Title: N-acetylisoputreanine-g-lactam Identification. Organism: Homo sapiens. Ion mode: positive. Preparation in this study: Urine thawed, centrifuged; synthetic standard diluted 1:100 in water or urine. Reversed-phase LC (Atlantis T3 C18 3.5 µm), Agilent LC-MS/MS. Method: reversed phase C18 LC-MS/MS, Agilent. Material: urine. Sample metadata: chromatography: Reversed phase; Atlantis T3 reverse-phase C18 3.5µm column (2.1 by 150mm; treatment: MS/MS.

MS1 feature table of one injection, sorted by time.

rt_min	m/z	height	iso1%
31.90	222.999	2.7e3	-
31.90	145.045	2.7e3	-
31.90	100.932	1.9e3	-
31.90	379.030	1.7e3	-
31.90	476.352	1.4e3	-
31.90	213.163	1.4e3	-
31.91	195.005	2.6e3	-
31.92	102.049	2.7e3	-
31.92	150.938	1.3e3	-
31.93	168.068	2.4e3	-
31.93	218.982	2.0e3	-
31.93	211.113	1.4e3	-
31.94	102.051	2.8e3	-
31.94	61.277	1.9e3	-
31.94	89.064	1.8e3	-
31.94	100.719	1.7e3	-
31.94	261.028	1.6e3	-
31.94	182.987	1.3e3	-
31.95	258.963	1.8e3	-
31.95	129.017	1.8e3	-
31.95	98.095	1.4e3	-
31.96	123.068	1.9e3	-
31.96	131.985	1.8e3	-
31.98	179.000	1.4e3	-
31.98	196.996	1.4e3	-
31.99	146.086	2.7e3	-
31.99	163.050	2.4e3	-
31.99	111.053	1.4e3	-
31.99	140.058	1.4e3	-
31.99	116.977	1.4e3	-
32.00	101.234	2.1e3	-
32.00	100.935	1.7e3	-
32.00	230.994	1.5e3	-
32.00	91.094	1.5e3	-
32.02	201.159	2.8e3	-
32.02	101.061	2.8e3	-
32.02	73.065	1.7e3	-
32.03	61.280	2.1e3	-
32.03	141.110	1.4e3	-
32.04	217.191	1.6e3	-
32.04	91.043	1.4e3	-
32.05	211.119	1.3e3	-
32.06	181.071	2.4e3	-
32.06	138.058	2.0e3	-
32.06	433.041	1.8e3	-
32.06	167.092	1.4e3	-
32.08	87.093	2.7e3	-
32.08	228.997	2.5e3	-
32.08	153.074	1.7e3	-
32.08	186.132	1.5e3	-
32.09	89.067	1.6e3	-
32.10	118.017	2.1e3	-
32.10	173.084	1.7e3	-
32.10	191.120	1.4e3	-
32.11	129.103	2.6e3	-
32.11	123.064	2.5e3	-
32.11	130.092	2.4e3	-
32.11	118.018	1.8e3	-
32.11	338.243	1.3e3	-
32.12	255.032	2.6e3	-
32.12	86.993	1.4e3	-
32.12	172.044	1.3e3	-
32.13	162.968	2.2e3	-
32.13	158.972	1.4e3	-
32.14	183.146	2.1e3	-
32.14	100.932	1.9e3	-
32.15	217.194	2.0e3	-
32.15	154.075	1.5e3	-
32.17	125.047	2.3e3	-
32.17	153.071	1.6e3	-
32.17	105.068	1.3e3	-
32.19	98.996	1.4e3	-
32.20	145.042	2.9e3	-
32.20	230.991	1.7e3	-
32.20	145.101	1.4e3	-
32.20	215.997	1.3e3	-
32.21	129.017	2.1e3	-
32.21	168.066	1.9e3	-
32.22	136.053	2.9e3	-
32.22	151.105	1.8e3	-
32.22	117.959	1.8e3	-
32.22	73.066	1.4e3	-
32.22	120.946	1.4e3	-
32.23	162.971	1.9e3	-
32.24	61.264	2.4e3	-
32.24	146.084	2.4e3	-
32.25	160.144	3.0e3	-
32.25	142.106	1.5e3	-
32.26	100.632	2.2e3	-
32.26	89.064	1.9e3	-
32.26	120.949	1.6e3	-
32.27	61.227	2.9e3	-
32.27	164.083	1.5e3	-
32.29	213.161	1.8e3	-
32.29	230.998	1.7e3	-
32.29	98.062	1.5e3	-
32.29	217.109	1.4e3	-
32.31	379.030	1.7e3	-
32.33	105.035	2.8e3	-
32.33	142.112	1.5e3	-
32.34	153.077	1.7e3	-
32.34	261.026	1.5e3	-
32.34	91.043	1.3e3	-
32.35	133.105	3.0e3	-
32.35	101.237	2.2e3	-
32.35	202.050	2.0e3	-
32.36	129.103	2.7e3	-
32.37	130.087	2.4e3	-
32.37	113.051	1.8e3	-
32.37	140.058	1.4e3	-
32.39	207.114	2.7e3	-
32.39	101.002	1.7e3	-
32.39	182.990	1.4e3	-
32.39	105.069	1.3e3	-
32.41	195.002	2.4e3	-
32.41	163.127	1.9e3	-
32.42	217.190	1.9e3	-
32.43	162.968	2.5e3	-
32.43	142.106	1.4e3	-
32.44	112.113	2.7e3	-
32.44	181.074	2.0e3	-
32.44	258.962	1.7e3	-
32.44	151.101	1.6e3	-
32.45	222.997	2.9e3	-
32.45	168.069	2.1e3	-
32.45	379.025	2.1e3	-
32.45	179.000	1.5e3	-
32.45	201.971	1.3e3	-
32.45	219.206	1.3e3	-
32.46	218.983	1.7e3	-
32.47	61.225	2.8e3	-
32.48	120.951	1.5e3	-
32.50	113.055	2.1e3	-
32.50	98.994	2.0e3	-
32.50	299.023	1.5e3	-
32.50	158.975	1.3e3	-
32.51	163.052	2.2e3	-
32.51	220.000	1.5e3	-
32.52	80.949	1.5e3	-
32.53	61.281	2.1e3	-
32.54	146.084	2.8e3	-
32.54	255.035	2.2e3	-
32.54	261.028	1.9e3	-
32.54	208.193	1.5e3	-
32.54	168.964	1.4e3	-
32.55	239.151	2.7e3	-
32.55	125.040	2.1e3	-
32.55	117.961	1.6e3	-
32.55	105.067	1.4e3	-
32.56	223.105	2.9e3	-
32.56	173.154	2.9e3	-
32.56	127.074	1.5e3	-
32.57	207.114	2.9e3	-
32.57	162.971	2.2e3	-
32.57	202.054	1.7e3	-
32.57	218.983	1.4e3	-
32.57	230.997	1.4e3	-
32.58	145.048	2.5e3	-
32.58	173.081	1.5e3	-
32.58	217.111	1.4e3	-
32.60	61.343	1.6e3	-
32.60	57.070	1.5e3	-
32.60	173.986	1.4e3	-
32.61	255.031	2.3e3	-
32.61	245.097	1.3e3	-
32.62	129.104	3.0e3	-
32.62	150.065	1.7e3	-
32.62	117.958	1.7e3	-
32.63	195.003	2.6e3	-
32.63	140.062	1.5e3	-
32.64	61.297	1.9e3	-
32.64	138.062	1.6e3	-
32.64	151.102	1.5e3	-
32.65	379.031	2.1e3	-
32.65	118.016	1.9e3	-
32.65	154.073	1.4e3	-
32.66	258.964	1.9e3	-
32.66	159.016	1.5e3	-
32.67	133.103	2.6e3	-
32.67	168.068	2.5e3	-
32.68	141.110	1.5e3	-
32.68	182.990	1.3e3	-
32.70	131.985	1.5e3	-
32.71	163.128	1.6e3	-
32.71	98.061	1.3e3	-
32.72	61.263	2.4e3	-
32.72	100.930	1.8e3	-
32.72	284.242	1.8e3	-
32.73	130.086	2.4e3	-
32.73	192.165	1.5e3	-
32.73	173.082	1.4e3	-
32.74	284.238	2.4e3	-
32.75	373.009	1.5e3	-
32.76	207.114	2.8e3	-
32.76	102.051	2.8e3	-
32.77	195.003	2.4e3	-
32.77	220.002	1.5e3	-
32.78	145.041	2.7e3	-
32.78	129.100	2.6e3	-
32.78	119.088	1.4e3	-
